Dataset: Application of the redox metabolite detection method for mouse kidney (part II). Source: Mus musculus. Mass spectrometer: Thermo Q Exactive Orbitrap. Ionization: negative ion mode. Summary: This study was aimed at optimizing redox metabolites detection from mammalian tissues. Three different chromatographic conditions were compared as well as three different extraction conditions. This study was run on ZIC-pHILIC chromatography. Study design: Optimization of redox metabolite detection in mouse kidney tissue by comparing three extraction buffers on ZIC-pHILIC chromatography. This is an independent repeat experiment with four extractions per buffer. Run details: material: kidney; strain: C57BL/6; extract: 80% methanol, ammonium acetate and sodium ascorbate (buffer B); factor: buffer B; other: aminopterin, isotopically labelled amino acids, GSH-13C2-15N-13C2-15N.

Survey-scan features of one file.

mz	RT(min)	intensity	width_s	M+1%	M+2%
147.030	8.79	9.1e5	40	-	-
131.035	8.79	8.6e5	38	-	-
130.062	8.82	4.0e6	7	-	-
310.126	8.82	3.0e6	12	-	-
294.029	8.86	7.4e6	16	-	-
126.003	8.89	3.5e6	7	-	-
192.988	8.89	9.9e5	19	-	-
78.959	8.89	8.5e5	6	-	-
295.033	8.89	7.0e5	17	28	9
245.114	8.91	1.8e6	12	15	-
363.074	8.91	1.5e6	10	14	5
175.025	8.92	2.9e7	25	-	-
88.040	8.92	7.1e6	9	-	-
130.062	8.92	5.8e6	13	5	-
304.071	8.92	4.0e6	21	-	-
254.698	8.92	1.9e6	13	-	-
302.136	8.92	8.9e5	22	-	-
124.007	8.94	1.2e8	7	-	-
387.165	8.94	5.7e6	14	12	-
114.020	8.94	4.7e6	7	-	-
328.117	8.94	3.6e6	14	-	-
382.551	8.94	3.3e6	12	24	-
766.113	8.94	1.3e6	15	-	-
130.051	8.94	9.7e5	19	-	-
428.110	8.99	5.7e6	10	9	-
242.080	8.99	4.0e6	16	-	-
176.028	8.99	2.1e6	23	-	-
316.117	8.99	1.9e6	16	-	-
638.215	8.99	1.7e6	12	25	7
174.017	8.99	1.5e6	22	-	-
134.047	8.99	1.1e6	6	-	-
152.996	8.99	8.5e5	16	-	-
442.125	8.99	8.1e5	10	-	-
302.101	8.99	7.7e5	14	-	-
318.096	9.01	1.1e8	15	10	2
171.006	9.01	8.0e7	16	3	1
256.095	9.01	1.6e7	15	9	-
197.022	9.01	1.3e7	16	7	2
436.159	9.01	3.6e6	16	-	-
125.018	9.01	3.0e6	22	-	-
